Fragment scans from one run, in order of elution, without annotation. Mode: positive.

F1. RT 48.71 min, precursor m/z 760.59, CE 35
742.17 | 6
741.24 | 37
631.65 | 7
619.59 | 100
504.59 | 25
503.78 | 5
496.31 | 67
478.32 | 26
476.55 | 15
383.47 | 5

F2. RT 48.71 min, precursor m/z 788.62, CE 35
772.63 | 8
771.42 | 7
770.51 | 45
760.46 | 13
737.08 | 38
682.94 | 17
675.42 | 9
671.10 | 12
643.60 | 10
611.60 | 26
604.99 | 11
603.44 | 11
576.55 | 23
524.31 | 100
510.72 | 13
506.45 | 33
504.40 | 62
484.12 | 20
359.32 | 12
271.38 | 27
249.38 | 15
235.21 | 11

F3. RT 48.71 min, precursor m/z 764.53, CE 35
729.42 | 8
596.46 | 4
585.45 | 100
567.47 | 23
511.29 | 4
493.36 | 6
475.42 | 8
407.25 | 3
337.47 | 4
335.29 | 5
333.27 | 4
291.58 | 4
253.27 | 3

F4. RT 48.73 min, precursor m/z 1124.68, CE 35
1106.57 | 26
1105.66 | 4
1096.66 | 4
1067.54 | 8
1066.56 | 100
1065.72 | 30
1038.61 | 6
995.55 | 7
994.58 | 3
864.41 | 3

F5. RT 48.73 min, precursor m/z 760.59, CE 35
728.29 | 8
727.50 | 3
716.62 | 3
619.50 | 100
605.39 | 5
577.60 | 11
506.48 | 3
504.53 | 16
496.28 | 22
493.34 | 4
489.16 | 4
478.35 | 20
425.02 | 6
417.12 | 6
369.62 | 4

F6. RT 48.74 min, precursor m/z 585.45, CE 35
567.42 | 100
549.52 | 8
529.51 | 10
515.38 | 10
511.34 | 20
503.38 | 5
501.39 | 11
493.35 | 57
487.39 | 10
475.38 | 24
473.42 | 5
461.45 | 7
447.31 | 8
437.51 | 5
395.39 | 8
381.34 | 6
355.37 | 9
337.34 | 7
241.25 | 7
225.31 | 5
215.20 | 6
199.23 | 6

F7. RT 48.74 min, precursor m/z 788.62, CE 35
770.04 | 10
743.74 | 16
736.84 | 9
664.62 | 20
626.61 | 39
605.50 | 32
603.73 | 33
597.32 | 12
585.32 | 7
577.62 | 7
525.27 | 14
524.43 | 33
519.32 | 6
506.40 | 94
504.04 | 100
491.54 | 10
445.08 | 7
408.21 | 8
335.28 | 29
334.15 | 6
307.44 | 8
227.34 | 6

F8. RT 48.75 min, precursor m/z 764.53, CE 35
729.15 | 12
719.31 | 6
621.14 | 3
608.91 | 4
585.44 | 100
567.38 | 35
523.67 | 4
511.24 | 4
493.71 | 9
489.21 | 6
474.96 | 7
419.40 | 3
400.69 | 3
393.40 | 9
379.10 | 4
337.42 | 4
335.17 | 6
309.04 | 6
307.32 | 3
261.35 | 3

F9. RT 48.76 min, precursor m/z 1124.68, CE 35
1106.60 | 26
1105.59 | 14
1096.60 | 3
1067.53 | 7
1066.54 | 100
1065.55 | 62
1038.57 | 4
1037.55 | 4
995.53 | 10
994.51 | 6
864.42 | 4
863.40 | 3

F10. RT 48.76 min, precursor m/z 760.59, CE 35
742.31 | 24
716.94 | 8
678.96 | 41
676.62 | 3
663.71 | 12
619.45 | 100
577.56 | 9
575.53 | 33
528.34 | 9
506.25 | 5
504.34 | 24
496.47 | 39
495.79 | 24
478.37 | 35
419.57 | 4
402.01 | 6
341.00 | 15
339.17 | 9
300.21 | 4

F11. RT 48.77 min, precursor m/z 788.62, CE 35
770.55 | 10
769.27 | 24
713.70 | 6
668.87 | 7
659.62 | 12
646.59 | 16
630.02 | 5
603.46 | 19
570.51 | 8
562.44 | 20
524.45 | 72
522.61 | 12
521.96 | 5
506.38 | 64
504.33 | 100
496.63 | 8
489.50 | 9
371.16 | 7
335.13 | 10
294.44 | 9
292.12 | 8
275.01 | 16

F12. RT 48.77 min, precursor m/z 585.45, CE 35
567.36 | 100
549.40 | 9
529.37 | 12
515.38 | 7
511.40 | 28
501.36 | 8
493.39 | 68
487.40 | 10
475.30 | 25
473.35 | 7
461.38 | 8
457.36 | 6
395.26 | 9
389.39 | 7
381.29 | 6
359.24 | 6
341.35 | 7
309.29 | 6
241.24 | 8
227.24 | 7
213.28 | 6
185.18 | 6

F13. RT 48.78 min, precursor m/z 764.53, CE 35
729.49 | 4
728.26 | 3
636.34 | 4
609.62 | 4
585.54 | 100
584.93 | 12
567.32 | 23
499.52 | 3
493.41 | 5
491.76 | 4
481.29 | 4
469.43 | 3
429.29 | 5
397.24 | 5
377.29 | 4
335.44 | 6
329.80 | 3
307.23 | 10
299.36 | 4

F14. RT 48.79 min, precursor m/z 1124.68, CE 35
1106.57 | 29
1105.54 | 15
1096.62 | 4
1067.61 | 7
1066.57 | 100
1065.51 | 64
1038.63 | 5
995.52 | 8
994.58 | 6
864.46 | 4
863.44 | 4

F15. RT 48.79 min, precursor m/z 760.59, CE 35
742.58 | 15
741.57 | 21
717.50 | 10
672.82 | 10
619.48 | 100
618.42 | 5
605.53 | 5
577.67 | 4
575.42 | 4
524.51 | 20
521.93 | 8
507.05 | 6
504.39 | 69
496.38 | 38
489.45 | 10
488.36 | 8
478.55 | 38
477.88 | 16
457.07 | 5
445.39 | 4
339.53 | 7
314.20 | 7

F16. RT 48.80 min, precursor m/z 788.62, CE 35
780.69 | 34
771.67 | 12
770.15 | 40
768.78 | 10
744.34 | 15
719.85 | 14
626.49 | 29
605.62 | 24
603.55 | 85
602.30 | 38
577.24 | 20
524.57 | 100
522.32 | 16
506.27 | 89
504.38 | 38
476.65 | 19
447.47 | 12
389.47 | 25
388.25 | 14
373.28 | 13
313.35 | 16
307.33 | 55

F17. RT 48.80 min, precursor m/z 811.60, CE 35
793.59 | 11
788.99 | 5
788.37 | 12
737.53 | 34
736.74 | 100
728.08 | 10
723.42 | 6
722.79 | 19
680.37 | 88
671.88 | 3
666.95 | 9
666.17 | 23
611.93 | 3
308.22 | 3

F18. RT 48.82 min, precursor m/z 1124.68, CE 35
1106.57 | 27
1105.56 | 13
1096.57 | 4
1067.51 | 7
1066.54 | 100
1065.51 | 54
1038.58 | 6
1037.62 | 3
995.57 | 9
994.53 | 6
864.49 | 4

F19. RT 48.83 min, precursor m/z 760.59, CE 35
701.45 | 8
686.79 | 15
681.29 | 12
631.74 | 5
619.47 | 100
612.25 | 7
587.06 | 4
574.48 | 6
533.51 | 5
504.40 | 66
496.31 | 24
478.51 | 22
445.41 | 4
424.12 | 15
419.08 | 7
337.56 | 10

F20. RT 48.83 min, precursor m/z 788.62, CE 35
771.53 | 25
752.77 | 10
741.80 | 9
660.32 | 9
647.64 | 8
626.46 | 7
608.51 | 9
605.59 | 8
598.43 | 15
577.44 | 15
547.96 | 32
531.32 | 7
524.47 | 57
522.49 | 12
510.17 | 25
506.38 | 36
504.40 | 100
443.58 | 14
364.36 | 8
362.55 | 6
339.53 | 7
261.43 | 9

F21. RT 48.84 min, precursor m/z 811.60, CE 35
794.46 | 3
793.79 | 7
793.18 | 5
788.57 | 20
780.21 | 5
737.49 | 33
736.74 | 100
728.58 | 6
727.72 | 4
722.96 | 22
680.98 | 26
680.17 | 72
670.79 | 3
666.95 | 8
666.16 | 22
611.79 | 3

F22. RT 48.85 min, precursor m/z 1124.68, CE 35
1106.61 | 26
1105.62 | 13
1096.52 | 3
1067.58 | 6
1066.54 | 100
1065.58 | 55
1038.60 | 7
1037.58 | 3
995.53 | 8
994.53 | 5
863.50 | 3

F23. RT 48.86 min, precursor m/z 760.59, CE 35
741.94 | 13
619.95 | 17
619.31 | 71
577.59 | 8
523.75 | 6
504.27 | 32
496.44 | 100
478.32 | 34
436.25 | 7
424.35 | 7
422.35 | 4
335.18 | 5
304.42 | 17

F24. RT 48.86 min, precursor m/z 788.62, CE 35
771.64 | 33
770.77 | 42
755.77 | 5
753.66 | 4
742.95 | 11
714.49 | 20
658.83 | 8
647.67 | 6
646.32 | 10
626.45 | 14
619.68 | 10
603.58 | 6
599.18 | 13
597.69 | 6
593.19 | 11
577.39 | 19
532.38 | 5
524.34 | 34
506.32 | 26
504.48 | 100
503.84 | 27
432.78 | 6

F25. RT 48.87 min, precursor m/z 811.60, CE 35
793.64 | 8
788.42 | 16
737.59 | 34
736.76 | 100
728.60 | 4
727.88 | 4
722.99 | 22
681.02 | 21
680.25 | 65
671.48 | 4
667.08 | 8
666.23 | 25

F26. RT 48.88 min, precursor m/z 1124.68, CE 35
1106.59 | 25
1105.55 | 14
1096.65 | 3
1067.57 | 4
1066.55 | 100
1065.54 | 66
1038.56 | 6
1037.55 | 3
995.55 | 10
994.48 | 6
864.44 | 4
863.49 | 3

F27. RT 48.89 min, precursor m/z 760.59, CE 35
716.98 | 12
699.15 | 19
629.52 | 12
620.10 | 8
619.49 | 74
577.45 | 60
575.18 | 6
548.35 | 24
524.19 | 44
523.16 | 12
506.00 | 9
504.46 | 100
502.41 | 12
496.28 | 80
478.23 | 32
445.20 | 14
438.46 | 7
429.22 | 18
365.51 | 15
308.64 | 12

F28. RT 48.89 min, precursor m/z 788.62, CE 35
771.61 | 5
770.51 | 26
769.42 | 7
753.58 | 10
698.85 | 23
678.46 | 6
646.41 | 6
626.59 | 9
612.88 | 7
608.97 | 19
605.85 | 7
577.27 | 8
524.58 | 45
506.65 | 64
504.30 | 100
491.11 | 9
489.41 | 8
478.24 | 17
392.64 | 7
313.39 | 14
307.54 | 8
299.41 | 7

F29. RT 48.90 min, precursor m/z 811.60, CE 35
794.06 | 9
793.31 | 5
788.50 | 19
737.58 | 31
736.78 | 100
728.05 | 6
723.50 | 6
722.80 | 18
681.00 | 21
680.23 | 64
666.35 | 27
657.99 | 4
308.22 | 4

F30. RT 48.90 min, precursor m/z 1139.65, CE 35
1121.56 | 40
1082.50 | 9
1081.50 | 100
1053.54 | 5
1010.53 | 5

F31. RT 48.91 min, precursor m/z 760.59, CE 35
732.39 | 8
718.08 | 8
657.54 | 10
634.53 | 4
619.46 | 100
580.21 | 16
577.24 | 15
553.71 | 9
509.01 | 10
504.22 | 17
496.49 | 60
495.89 | 4
478.60 | 13
445.21 | 12
281.36 | 5
234.96 | 4

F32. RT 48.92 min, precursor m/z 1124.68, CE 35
1106.62 | 26
1105.59 | 19
1096.61 | 3
1095.56 | 3
1067.67 | 7
1066.55 | 100
1065.56 | 82
1038.57 | 6
1037.62 | 4
995.55 | 8
994.53 | 8
864.42 | 3
863.39 | 4

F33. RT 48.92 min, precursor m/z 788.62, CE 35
769.26 | 4
753.57 | 7
690.12 | 17
680.14 | 4
619.43 | 16
615.68 | 5
613.05 | 18
609.44 | 4
605.86 | 16
603.36 | 6
562.43 | 6
559.28 | 6
550.41 | 6
524.33 | 40
506.32 | 20
504.42 | 100
503.13 | 5
339.70 | 8

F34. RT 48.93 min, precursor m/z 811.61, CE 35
793.97 | 8
793.25 | 5
789.00 | 5
788.21 | 17
737.53 | 25
736.68 | 100
728.47 | 4
727.71 | 5
723.50 | 5
722.71 | 19
680.48 | 61
679.78 | 19
666.45 | 19
665.75 | 8
308.24 | 4

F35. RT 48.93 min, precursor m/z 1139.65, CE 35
1121.51 | 34
1082.49 | 7
1081.51 | 100
1053.45 | 5
1010.46 | 5

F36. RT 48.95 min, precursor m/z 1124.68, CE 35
1106.57 | 27
1105.57 | 8
1096.61 | 4
1067.53 | 6
1066.56 | 100
1065.68 | 43
1038.55 | 5
995.59 | 8
994.58 | 4
864.42 | 3

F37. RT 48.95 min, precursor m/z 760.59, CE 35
742.28 | 12
717.65 | 4
716.96 | 4
702.00 | 3
619.62 | 100
618.70 | 5
617.38 | 5
583.23 | 6
577.39 | 9
575.32 | 3
563.76 | 7
522.25 | 7
519.57 | 3
505.03 | 8
504.42 | 75
496.30 | 47
478.58 | 29
406.15 | 3
386.26 | 6
355.23 | 4

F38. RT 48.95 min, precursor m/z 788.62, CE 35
771.80 | 17
770.45 | 31
756.62 | 36
744.56 | 42
686.84 | 11
628.41 | 17
614.39 | 16
603.49 | 100
577.32 | 23
531.05 | 21
524.60 | 30
523.95 | 24
506.46 | 61
504.39 | 79
339.21 | 10
307.40 | 15
291.57 | 58

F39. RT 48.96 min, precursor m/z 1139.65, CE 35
1122.55 | 4
1121.53 | 37
1082.53 | 11
1081.51 | 100
1053.59 | 4
1010.44 | 5

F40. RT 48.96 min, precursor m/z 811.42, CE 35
794.05 | 3
793.25 | 8
788.93 | 4
788.16 | 16
737.36 | 17
736.60 | 100
727.69 | 7
723.49 | 3
722.57 | 19
681.44 | 4
680.44 | 43
679.73 | 32
666.05 | 20

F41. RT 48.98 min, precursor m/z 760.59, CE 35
742.39 | 5
619.58 | 100
577.69 | 16
522.25 | 7
521.18 | 4
504.40 | 42
496.41 | 27
479.60 | 8
478.42 | 42
455.29 | 4
446.38 | 5
426.46 | 4
424.32 | 3
398.74 | 5
339.15 | 3
331.23 | 4
283.29 | 7

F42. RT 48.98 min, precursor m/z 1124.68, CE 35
1106.57 | 26
1105.55 | 17
1096.64 | 3
1067.56 | 6
1066.55 | 100
1065.51 | 76
1038.55 | 6
1037.54 | 5
995.58 | 7
994.57 | 7
864.47 | 3
863.48 | 4

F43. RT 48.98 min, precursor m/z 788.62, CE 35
771.69 | 9
770.44 | 7
751.10 | 10
744.73 | 12
736.93 | 11
686.55 | 10
647.27 | 8
613.47 | 7
605.41 | 16
603.31 | 14
602.47 | 16
577.74 | 8
576.98 | 32
524.49 | 35
506.33 | 50
505.62 | 12
504.31 | 100
502.47 | 10
478.68 | 7
468.43 | 7
339.45 | 23
313.49 | 20

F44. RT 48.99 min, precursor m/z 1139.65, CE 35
1121.54 | 39
1082.56 | 7
1081.45 | 100
1053.53 | 5
1010.48 | 4

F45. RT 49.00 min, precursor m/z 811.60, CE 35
793.61 | 13
788.45 | 26
737.43 | 40
736.70 | 100
727.94 | 9
723.59 | 7
722.81 | 20
680.97 | 32
680.19 | 68
667.03 | 7
666.29 | 32
308.26 | 4

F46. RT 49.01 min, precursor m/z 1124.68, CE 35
1106.63 | 28
1105.73 | 7
1096.60 | 4
1067.66 | 8
1066.60 | 100
1065.77 | 44
1038.52 | 7
995.52 | 11
864.46 | 4
863.47 | 3

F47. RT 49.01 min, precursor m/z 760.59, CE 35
727.64 | 5
648.48 | 4
645.44 | 4
619.53 | 100
618.47 | 11
617.50 | 4
587.66 | 5
577.84 | 4
577.20 | 3
575.62 | 14
572.42 | 5
539.36 | 3
524.50 | 5
522.42 | 18
504.37 | 67
496.95 | 4
496.25 | 49
478.48 | 19
369.43 | 4
347.57 | 5
283.13 | 10
266.16 | 3

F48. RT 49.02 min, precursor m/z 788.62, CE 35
771.35 | 21
769.47 | 12
760.25 | 14
737.09 | 36
727.54 | 16
715.39 | 11
658.55 | 15
615.34 | 6
605.56 | 13
603.26 | 25
595.36 | 14
573.30 | 12
559.26 | 11
524.37 | 86
519.11 | 12
506.51 | 26
504.40 | 100
502.12 | 15
493.57 | 9
488.55 | 21
460.20 | 7
245.23 | 11

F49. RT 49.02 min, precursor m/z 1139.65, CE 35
1122.61 | 4
1121.52 | 36
1082.51 | 10
1081.50 | 100
1053.52 | 4
1010.58 | 4

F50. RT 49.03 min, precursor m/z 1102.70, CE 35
1084.50 | 32
1083.56 | 15
1044.24 | 20
1043.25 | 5
989.44 | 6
971.56 | 7
893.38 | 5
892.40 | 7
891.35 | 6
666.26 | 65
665.25 | 100
648.33 | 26
647.23 | 30
608.37 | 7
607.26 | 12
504.16 | 7
497.40 | 10
496.34 | 10
486.20 | 26
485.23 | 25
391.30 | 6
339.17 | 8

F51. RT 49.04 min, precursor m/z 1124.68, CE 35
1106.59 | 25
1105.59 | 24
1096.56 | 3
1095.56 | 4
1067.54 | 3
1066.54 | 99
1065.53 | 100
1038.61 | 6
1037.56 | 5
995.55 | 8
994.53 | 8
864.41 | 3
863.37 | 5

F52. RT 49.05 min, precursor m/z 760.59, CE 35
717.29 | 4
631.43 | 4
619.53 | 100
577.70 | 11
557.36 | 7
541.66 | 7
522.32 | 7
504.45 | 37
496.13 | 58
490.36 | 4
478.33 | 32
377.35 | 7
350.93 | 6

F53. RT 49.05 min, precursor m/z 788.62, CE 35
770.31 | 25
768.54 | 14
760.39 | 12
645.47 | 10
629.21 | 10
605.68 | 27
603.52 | 42
595.45 | 10
577.53 | 25
573.10 | 14
561.51 | 19
532.29 | 10
524.36 | 61
509.06 | 12
506.31 | 100
504.45 | 67
494.11 | 17
458.60 | 16
447.42 | 11
420.20 | 15
400.45 | 19
313.42 | 32

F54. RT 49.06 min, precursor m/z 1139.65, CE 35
1122.55 | 3
1121.53 | 36
1082.48 | 6
1081.50 | 100
1053.52 | 4
1010.50 | 4

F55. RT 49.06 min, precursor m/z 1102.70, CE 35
1084.51 | 39
1083.79 | 5
1044.32 | 24
989.44 | 5
971.18 | 7
893.32 | 6
892.17 | 9
874.39 | 5
666.20 | 100
665.19 | 74
648.24 | 28
647.22 | 25
608.34 | 12
514.36 | 7
498.43 | 7
497.37 | 10
496.36 | 18
487.18 | 10
486.24 | 22
485.28 | 19
391.22 | 6
339.08 | 10

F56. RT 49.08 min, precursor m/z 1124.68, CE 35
1106.57 | 26
1105.57 | 8
1096.57 | 4
1067.63 | 8
1066.53 | 100
1065.49 | 39
1038.59 | 6
995.53 | 9
994.53 | 4
864.49 | 3

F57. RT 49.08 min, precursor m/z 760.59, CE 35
706.14 | 7
689.39 | 5
681.49 | 7
664.21 | 9
619.66 | 43
618.99 | 56
602.47 | 5
577.40 | 21
575.42 | 11
547.20 | 10
522.66 | 5
521.84 | 6
504.27 | 100
496.44 | 40
491.48 | 5
478.49 | 31
468.21 | 7
457.34 | 10
455.35 | 6
440.86 | 10
382.78 | 5
281.21 | 5

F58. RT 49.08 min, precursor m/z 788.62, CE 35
771.98 | 12
770.22 | 17
754.26 | 10
736.34 | 11
645.41 | 10
616.09 | 8
603.30 | 31
562.22 | 15
524.28 | 42
510.11 | 4
506.29 | 93
505.35 | 5
504.44 | 100
503.38 | 4
494.92 | 12
493.64 | 7
444.70 | 6
353.80 | 6
351.11 | 5
348.23 | 20
339.44 | 12
309.21 | 9

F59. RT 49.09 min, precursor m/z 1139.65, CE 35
1122.60 | 4
1121.49 | 38
1082.61 | 8
1081.51 | 100
1053.51 | 5
1010.49 | 4

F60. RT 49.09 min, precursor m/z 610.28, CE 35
592.24 | 4
578.32 | 6
577.23 | 25
449.16 | 22
448.17 | 98
436.13 | 12
398.21 | 23
397.23 | 100
368.15 | 11
366.26 | 4
365.18 | 14
236.13 | 8
224.09 | 3
195.17 | 18
174.15 | 3

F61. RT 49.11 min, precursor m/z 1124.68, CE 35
1106.59 | 25
1105.55 | 16
1096.56 | 3
1067.56 | 6
1066.57 | 100
1065.62 | 63
1038.56 | 6
1037.51 | 3
995.52 | 8
994.53 | 6
863.46 | 4

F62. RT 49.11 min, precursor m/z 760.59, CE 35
717.96 | 8
717.35 | 7
697.23 | 5
619.55 | 100
618.62 | 19
580.81 | 3
577.42 | 9
504.29 | 58
496.32 | 47
485.88 | 5
478.30 | 36
453.24 | 4
371.34 | 4
359.68 | 5
340.86 | 11
323.52 | 5
299.12 | 5

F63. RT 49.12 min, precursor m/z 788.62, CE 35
664.59 | 12
651.59 | 29
615.59 | 19
605.84 | 11
603.33 | 12
602.50 | 13
594.21 | 18
577.77 | 15
554.18 | 58
531.44 | 14
524.37 | 58
506.57 | 100
504.27 | 100
503.35 | 53
475.30 | 12
467.37 | 12
461.42 | 13
447.53 | 17
373.22 | 24
313.41 | 11
264.84 | 15
256.30 | 21

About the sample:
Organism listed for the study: Spinacia oleracea
Instrument: LTQ-FT (Thermo Fisher Scientific)
Sample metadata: tissue: leaf; treatment: normal film; cultivar: Nihon; organism: Spinacia oleracea
Accession: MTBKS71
